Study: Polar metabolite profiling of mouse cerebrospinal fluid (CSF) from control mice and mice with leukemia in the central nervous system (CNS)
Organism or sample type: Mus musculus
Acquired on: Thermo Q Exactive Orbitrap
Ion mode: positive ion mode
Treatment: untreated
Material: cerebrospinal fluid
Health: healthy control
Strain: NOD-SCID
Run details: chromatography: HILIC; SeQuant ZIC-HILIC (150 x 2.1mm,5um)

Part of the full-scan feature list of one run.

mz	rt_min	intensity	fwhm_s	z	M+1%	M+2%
206.066	11.49	1.0e7	16	1	8	-
236.076	11.57	2.5e7	13	1	8	2
74.096	11.65	3.4e7	8	-	-	-
74.096	11.70	3.5e7	18	-	-	-
309.128	11.78	4.5e6	8	-	-	-
342.139	11.78	3.5e6	10	-	-	-
132.077	11.78	3.4e6	8	-	-	-
364.098	11.78	3.4e6	11	1	12	-
245.113	11.78	3.1e6	6	-	-	-
165.087	11.78	2.9e6	6	-	-	-
203.102	11.78	2.6e6	8	-	-	-
247.044	11.81	2.6e6	14	1	11	-
310.112	11.84	6.8e6	14	1	13	-
278.086	11.84	5.6e6	14	1	10	-
164.067	11.89	3.5e6	16	1	6	17
123.040	11.92	4.1e6	16	1	5	15
195.025	11.92	3.1e6	13	-	-	-
74.096	11.94	3.2e7	6	-	-	-
189.159	11.97	1.7e7	14	1	9	-
74.096	12.00	3.3e7	21	-	-	-
101.071	12.02	6.7e6	51	1	4	-
74.096	12.32	3.2e7	45	-	-	-
139.123	12.40	4.8e6	472	-	-	-
115.123	12.53	4.4e6	231	-	-	-
161.128	12.56	4.1e6	16	1	7	-
118.086	12.99	5.3e6	13	-	-	-
130.086	12.99	2.5e6	6	-	-	-
250.037	13.07	4.8e6	13	1	9	5
147.113	13.23	2.9e7	18	1	7	-
130.086	13.23	1.6e7	13	1	6	-
246.181	13.26	8.4e6	19	1	11	-
155.127	13.26	5.6e6	18	-	-	-
137.103	13.26	2.6e6	18	-	-	-
74.096	13.58	3.4e7	40	-	-	-
118.086	13.58	5.5e6	21	-	-	-
175.119	13.66	1.7e8	21	1	7	-
176.116	13.66	2.7e6	21	1	6	-
113.107	13.69	9.7e6	344	1	8	-
83.060	13.69	3.2e6	68	-	-	-
185.127	13.72	3.7e7	23	-	-	-
118.086	13.91	5.5e6	42	-	-	-
115.123	13.93	4.9e6	91	-	-	-
74.096	14.07	2.8e7	6	-	-	-
74.096	14.48	2.8e7	26	-	-	-
115.123	14.48	4.3e6	18	-	-	-
118.086	14.67	5.5e6	11	-	-	-
74.096	14.91	2.7e7	16	-	-	-
115.123	14.91	4.4e6	28	-	-	-
88.076	14.91	3.1e6	141	-	-	-
118.086	14.94	5.4e6	31	-	-	-
74.096	14.99	2.3e7	8	-	-	-
74.096	15.05	2.7e7	55	-	-	-
113.107	15.23	8.1e6	117	-	-	-
115.123	15.23	4.2e6	101	-	-	-
118.086	15.37	5.3e6	41	-	-	-
118.086	16.10	5.2e6	18	-	-	-
122.081	16.21	3.4e6	192	-	-	-
74.096	16.43	2.2e7	7	-	-	-
111.092	16.45	2.9e6	54	-	-	-
74.096	16.48	2.3e7	18	-	-	-
118.086	16.48	5.4e6	23	-	-	-
74.096	16.78	2.0e7	19	-	-	-
128.953	16.83	6.2e6	7	-	-	-
165.087	16.89	1.5e7	23	1	6	-
234.076	17.02	2.6e6	30	1	7	-
526.882	17.18	9.4e6	38	1	9	6
128.948	17.18	4.4e6	29	-	-	-
276.914	17.18	2.7e6	40	-	-	-
720.773	17.21	6.1e6	32	-	-	-
864.782	17.21	2.8e6	25	-	-	-
844.773	17.23	3.4e6	29	1	16	-
340.881	17.26	9.3e7	38	1	3	2
804.756	17.26	5.1e6	32	-	-	-
811.801	17.26	3.0e6	24	1	18	-
128.953	17.29	5.8e8	46	1	1	1
274.909	17.29	1.6e8	41	-	-	-
764.736	17.29	5.2e6	30	1	11	-
122.081	17.29	4.0e6	24	-	-	-
742.755	17.29	3.4e6	30	-	-	-
780.800	17.29	2.9e6	27	1	18	-
853.791	17.29	2.8e6	27	1	22	-
234.917	17.31	1.8e8	44	1	3	1
168.946	17.31	7.4e7	44	1	2	1
380.873	17.31	6.1e7	36	1	4	-
446.845	17.31	4.6e7	33	1	5	3
318.899	17.31	4.0e7	40	-	-	-
402.881	17.31	3.1e7	36	1	6	3
424.863	17.31	2.8e7	36	-	-	-
486.837	17.31	2.7e7	33	1	6	4
486.863	17.31	1.7e7	36	1	7	4
208.938	17.31	1.7e7	44	-	-	-
296.917	17.31	1.6e7	44	-	-	-
570.845	17.31	1.5e7	35	1	8	-
508.845	17.31	1.5e7	33	-	-	-
464.881	17.31	1.3e7	38	-	-	-
530.827	17.31	1.3e7	33	-	-	-
314.902	17.31	1.2e7	40	-	-	-
654.827	17.31	1.2e7	33	1	12	5
676.809	17.31	1.1e7	32	1	11	-
252.928	17.31	1.1e7	44	1	3	-
614.809	17.31	1.1e7	32	-	-	-
636.791	17.31	1.1e7	32	1	10	5
548.864	17.31	1.0e7	35	1	10	-
658.773	17.31	1.0e7	32	1	8	4
632.845	17.31	1.0e7	35	-	-	-
380.899	17.31	9.8e6	40	1	6	4
698.791	17.31	8.6e6	32	-	-	-
738.809	17.31	7.8e6	32	1	11	-
800.810	17.31	6.8e6	33	1	14	-
782.773	17.31	5.9e6	30	-	-	-
760.791	17.31	5.6e6	29	1	12	-
884.792	17.31	5.3e6	33	1	13	-
128.958	17.31	4.5e6	44	-	-	-
105.042	17.31	4.3e6	27	1	5	-
694.845	17.31	4.0e6	32	1	9	-
698.764	17.31	3.7e6	32	-	-	-
928.756	17.31	3.2e6	27	1	15	-
552.809	17.34	2.5e7	33	1	6	3
592.827	17.34	1.2e7	33	1	10	5
592.801	17.34	9.9e6	32	-	-	-
716.827	17.34	9.0e6	33	-	-	-
420.866	17.34	8.4e6	33	1	5	-
358.891	17.34	6.1e6	38	1	5	-
906.774	17.34	5.6e6	32	1	19	-
354.894	17.34	4.7e6	36	-	-	-
212.935	17.34	4.6e6	43	-	-	-
826.737	17.34	3.6e6	29	-	-	-
610.863	17.34	3.1e6	38	1	12	-
822.792	17.37	7.3e6	32	1	12	4
128.959	17.37	3.6e6	16	-	-	-
128.949	17.42	4.6e6	17	-	-	-
769.809	17.42	2.6e6	25	-	-	-
275.913	17.45	3.9e6	40	-	-	-
128.957	17.53	3.9e6	40	-	-	-
144.927	17.55	2.7e7	8	-	-	-
128.949	17.55	3.4e6	21	-	-	-
568.782	17.60	2.6e6	17	-	-	-
290.883	17.68	1.4e7	24	1	3	6
356.855	17.68	8.1e6	21	1	4	-
396.847	17.68	6.1e6	21	1	5	6
334.873	17.68	4.2e6	21	1	4	8
462.819	17.68	3.8e6	19	-	-	-
128.949	17.68	2.8e6	16	-	-	-
250.891	17.71	1.7e7	24	1	3	7
184.920	17.71	7.0e6	26	-	-	-
418.855	17.71	2.7e6	22	1	7	-
78.956	17.74	2.8e6	29	-	-	-
144.927	17.76	4.5e7	22	1	1	8
160.901	17.87	3.9e6	21	-	-	-
74.096	18.03	1.1e7	8	-	-	-
250.050	18.09	2.7e6	36	1	7	7
74.096	18.22	1.1e7	26	-	-	-
118.086	18.22	4.5e6	28	-	-	-
118.086	18.39	4.8e6	10	-	-	-
88.076	18.41	2.7e6	179	-	-	-
74.096	18.58	1.1e7	16	-	-	-
74.096	19.13	1.0e7	8	-	-	-
74.096	19.34	8.8e6	26	-	-	-
118.086	19.86	5.2e6	110	-	-	-
171.113	19.86	3.2e6	175	-	-	-
74.096	20.14	7.9e6	11	-	-	-
